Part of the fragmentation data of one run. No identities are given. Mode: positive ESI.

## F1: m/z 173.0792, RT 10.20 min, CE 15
strong (>30%): 118.0641 128.0594 133.0637 134.0583 135.0921 145.0780 146.0726 156.1765 157.0862 158.0878

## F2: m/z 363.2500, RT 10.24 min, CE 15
strong (>30%): 121.0770 149.0222 170.9440 213.1108 229.1659 257.1067 282.9515 305.2006 307.1579 316.1404

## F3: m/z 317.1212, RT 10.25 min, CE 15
strong (>30%): 144.9907 154.0677 166.9732 184.8905 185.8868 187.0752 194.1132 206.1897 218.1917 246.1859 248.2008 257.9700 303.1353
medium (5-30%): 274.1201 317.1210

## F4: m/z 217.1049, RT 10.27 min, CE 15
strong (>30%): 100.8954 103.0971 106.0675 110.0861 116.9508 120.0793 122.8327 126.8995 128.0471 128.0617 129.0321 139.9668 140.0775 142.8804 144.0835 145.0740 147.0542 149.9515 151.1202 156.0364 161.1611 176.9097 187.0037 188.1440 190.1217 192.9220 197.1682 201.1376 204.1835 205.0902 206.0946 207.2153 208.7970 213.1106 213.7782 214.7767

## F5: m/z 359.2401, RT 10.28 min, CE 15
strong (>30%): 359.2403
weak (<5%): 119.0883 123.9703 157.9972 163.1121 182.0427 226.9500 241.1389 243.1368 255.0886 266.7414 268.3005 269.2626 277.8795 278.1883 283.1175 292.1934 298.0455 303.3484 314.1996 315.1412 316.1875 319.1324 344.2198 344.3858 353.3629 353.9278

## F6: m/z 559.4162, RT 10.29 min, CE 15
strong (>30%): 559.4119
medium (5-30%): 100.0751 106.9516 120.1054 135.0044 158.9656 160.9006 217.8397 242.9293 256.9875 267.0469 269.1978 275.1121 284.7059 286.8296 288.1426 321.3487 321.9344 361.1825 380.4190 380.4435 390.1617 390.9117 391.4494 426.3038 487.3486 496.0428 511.0964 519.2566 534.9181 548.3779

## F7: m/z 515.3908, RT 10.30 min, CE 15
strong (>30%): 515.3870
medium (5-30%): 106.9520 184.8890 242.9246 376.1269 449.0595
weak (<5%): 106.9426 130.9617 158.9623 160.9037 188.0016 244.8472 247.1199 252.8822 258.2756 258.8245 259.1350 319.1452 320.7784 332.8641 344.9662 371.1692 381.0983 387.7789 389.0947 415.3241 425.7805 449.0952 451.2027 455.1785 455.2531 461.1919 473.2831 473.3214

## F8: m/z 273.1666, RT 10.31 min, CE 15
strong (>30%): 273.1690
medium (5-30%): 129.0717 130.0668 134.0956 141.0756 147.0899 163.0840 200.1053 201.1460 230.1372 237.0874 256.1442 261.0749 268.9518

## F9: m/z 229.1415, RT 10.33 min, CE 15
strong (>30%): 124.9755 132.9875 138.8649 160.8079 172.2124 174.0973 174.8978 229.1407
medium (5-30%): 100.9591 102.0163 107.1077 111.0352 112.1532 117.8718 120.0778 132.0363 132.0860 133.0624 136.1606 139.1117 150.0130 152.0637 159.0621 170.8108 170.9640 171.1380 172.1118 174.1249 174.1310 175.9551 180.9307 189.1616 194.9647 201.1500 215.1160 224.9681

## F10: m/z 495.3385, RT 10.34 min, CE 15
strong (>30%): 495.3398
medium (5-30%): 158.9669 186.9108 209.9989 221.8384 224.0345 227.0278 247.7489 271.1541 283.0360 293.0822 300.7465 311.2599 313.6670 334.7548 354.8870 380.8499 383.0343 389.1852 392.8673 412.7316 427.2154 430.0981 443.7408 447.9483 457.3256 483.7391
weak (<5%): 140.8162 144.1729 152.0780 162.1386 216.1276 277.8495 298.1030 342.0661 396.2406

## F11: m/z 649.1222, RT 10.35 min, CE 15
strong (>30%): 106.9530 126.9230 144.9280 174.9390 178.9860 242.9229 243.1198 250.0892 311.8540 321.1463 392.8458 417.4207 444.2619 495.2844 497.6529 515.1450 541.1921 605.2726 606.3952 606.8922 647.2611
medium (5-30%): 158.9605 158.9659 175.1129 233.8088 311.8085 325.9467 397.1262 402.7447 416.8802 417.3388 517.4205 558.8361 569.5688 606.1321 647.4354

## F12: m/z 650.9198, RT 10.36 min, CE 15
strong (>30%): 106.9495 160.9675 162.0162 174.9407 242.9253 252.8813 257.0099 268.8495 312.9943 378.8337 379.1192 380.8471 380.8904 453.8181 512.8074 517.1747 540.0235 572.1595 573.0291 580.3862 584.3842 593.5333 637.2965 644.5837 649.4146 650.9260
medium (5-30%): 171.1026 184.8876 184.8935 185.8869 226.9468 287.2863 300.9526 327.9682 499.7588 502.9682

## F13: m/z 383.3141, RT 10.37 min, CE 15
strong (>30%): 121.1017 137.0993 166.0885 190.8947 200.8618 213.1092 236.1170 296.2470 309.1963 324.3268 327.2220 330.2813 366.3631 383.3152

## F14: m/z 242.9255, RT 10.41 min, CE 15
strong (>30%): 102.0457 105.1330 117.9856 119.0587 119.0629 124.0661 124.0880 128.0538 128.0649 142.0559 143.0370 143.0475 143.1312 148.1135 148.1555 160.1636 169.0796 169.8966 174.9841 175.0980 178.0445 181.0207 184.9855 196.7661 200.1997 202.0771 222.9859 223.2464 226.9910 227.1665 231.7543 232.8637 236.2209 237.1723 239.0577 240.9334

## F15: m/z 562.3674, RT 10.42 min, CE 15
strong (>30%): 562.3673
medium (5-30%): 106.9538 140.1375 147.9877 190.9174 289.0174 322.8286 326.2016 355.2803 383.4245 389.2263 392.2722 393.8421 398.8242 408.7713 414.3969 415.0789 420.1703 420.4801 421.8612 424.0185 429.0151 439.0970 441.6506 451.9524 456.4901 459.8950 466.5352 469.0661 506.1519 509.4178 513.8416 524.1726 536.5394 536.9698 546.8381

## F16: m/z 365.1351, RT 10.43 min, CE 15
strong (>30%): 135.0793 144.9331 169.0094 256.9570 270.1176 280.1371 287.3487 344.1773 348.2381 350.8893 358.2163 365.1364
medium (5-30%): 186.8958 228.9994 298.3387 303.2038 326.2198 349.1718 359.9797

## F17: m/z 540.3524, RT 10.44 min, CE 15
strong (>30%): 540.3547
medium (5-30%): 112.8992 139.1098 185.8922 200.8626 204.0597 216.8378 244.8882 255.0005 255.0459 268.8529 278.8367 281.0310 326.9706 327.1663 339.1549 339.3749 339.8580 345.2447 373.2246 379.0334 379.2807 412.0652 421.2491 431.0048 457.2604 474.2070 492.0078 517.8427 529.1829 537.9285
weak (<5%): 153.9867 184.8885 199.0055 361.1796 384.8102

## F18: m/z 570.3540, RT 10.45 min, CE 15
strong (>30%): 112.8962 158.9627 164.9929 180.0962 184.9602 216.8378 232.9103 241.9970 245.9413 251.9805 254.9993 308.0328 314.1998 316.1405 321.1695 324.8303 328.1909 331.1807 358.0861 369.9607 383.8443 387.2521 390.8505 401.8967 429.2813 437.9246 438.0941 439.4303 455.3179 466.7597 469.0798 475.2896 503.2946 505.2490 525.7601 527.2781

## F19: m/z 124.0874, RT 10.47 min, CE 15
strong (>30%): 101.9728 103.0217 103.0314 113.9721 116.0728 124.0888
medium (5-30%): 104.0669 106.9637 112.9669 114.1226 117.9106 122.1153

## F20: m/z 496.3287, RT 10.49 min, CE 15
strong (>30%): 158.9655 226.9522 338.3891 361.1206 373.2279 382.8275 401.2546 445.7462
medium (5-30%): 148.9617 154.0251 158.0300 224.0282 243.1162 252.8783 262.9653 273.7668 284.8684 295.8110 371.1689 388.9822 422.1707 429.2867 441.2671 446.0233 481.4070 484.5826

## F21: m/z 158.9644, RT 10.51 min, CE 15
strong (>30%): 102.0457 115.1070 121.0887 132.0693 143.0762 145.0751 146.0827 156.0863

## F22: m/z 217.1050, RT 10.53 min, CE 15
strong (>30%): 139.9465 140.8161 146.0852 147.9155 166.1706 198.1482 207.8094 217.1073
medium (5-30%): 104.8856 107.0623 110.0510 114.1548 120.9641 124.0861 126.0601 129.8770 129.9978 131.9855 143.0719 145.0526 145.0884 149.1922 155.9511 158.1978 159.0884 172.0766 177.9988 178.1921 178.7800 179.1175 183.9014 188.8338 202.8084 204.2567 207.9701 212.1385

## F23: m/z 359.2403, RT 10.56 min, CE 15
strong (>30%): 359.2387
medium (5-30%): 123.0937 160.1110 268.3065
weak (<5%): 119.0884 145.0858 149.0860 186.9135 187.1139 210.0079 214.0636 224.0309 231.1905 261.2052 265.7682 268.0848 268.3001 291.1515 326.9657 341.7099 343.1552

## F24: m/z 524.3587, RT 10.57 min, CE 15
strong (>30%): 524.3583
medium (5-30%): 383.3199
weak (<5%): 117.0734 121.0285 139.1718 175.0729 177.0757 211.2071 229.0216 241.1573 252.8834 289.1671 320.0132 371.7856 402.2644 423.7637 443.3336 457.3252 457.3451 472.2185 480.3336 483.3696 503.7301 506.3944

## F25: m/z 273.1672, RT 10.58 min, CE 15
strong (>30%): 273.1659
medium (5-30%): 106.0623 107.0736 128.0628 135.0056 146.0988 147.1030 157.0590 158.0945 164.0799 172.1145 180.0832 182.1015 189.1552 190.0612 196.1113 198.1266 204.1460 230.0839 241.1106 242.9044 261.1272

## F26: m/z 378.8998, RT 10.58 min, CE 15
strong (>30%): 123.1194 143.0710 176.9914 202.0477 224.9086 254.2129 297.1648 299.0795 311.1199 311.2601 326.1938 339.1574 363.0952

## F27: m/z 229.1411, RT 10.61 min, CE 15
strong (>30%): 103.0817 103.1366 105.0434 105.9772 107.0691 110.0957 111.0863 121.9931 124.9057 126.9106 132.0104 135.0691 136.1813 138.8869 141.1418 148.0865 148.0915 148.8826 151.0395 151.9919 154.9106 156.9328 158.0089 159.0868 161.9416 162.0895 172.1810 173.0721 188.9934 195.0989 198.0434 199.1281 201.0929 212.9915 214.0983 229.1389

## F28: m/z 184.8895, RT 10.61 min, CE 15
strong (>30%): 138.9768 154.9529 169.0773 171.0781 172.0887 173.0878 183.0145

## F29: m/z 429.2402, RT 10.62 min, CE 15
strong (>30%): 158.9642 311.2950 312.2944
medium (5-30%): 140.0659 155.0052 175.9935 182.8238 199.1251 202.8674 221.8863 251.0068 255.2279 257.9305 265.9173 268.1411 274.8802 309.2770 311.2831 312.3045 313.2981 315.1350 352.3686 358.1185 371.8830 382.2911 397.0161 400.9790 402.0985 414.3873

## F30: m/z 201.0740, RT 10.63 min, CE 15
strong (>30%): 133.0777 141.0859 145.1028 146.0942 160.0872 170.0988 173.1015 185.0954 185.1068

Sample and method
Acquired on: Waters SYNAPT G2-S
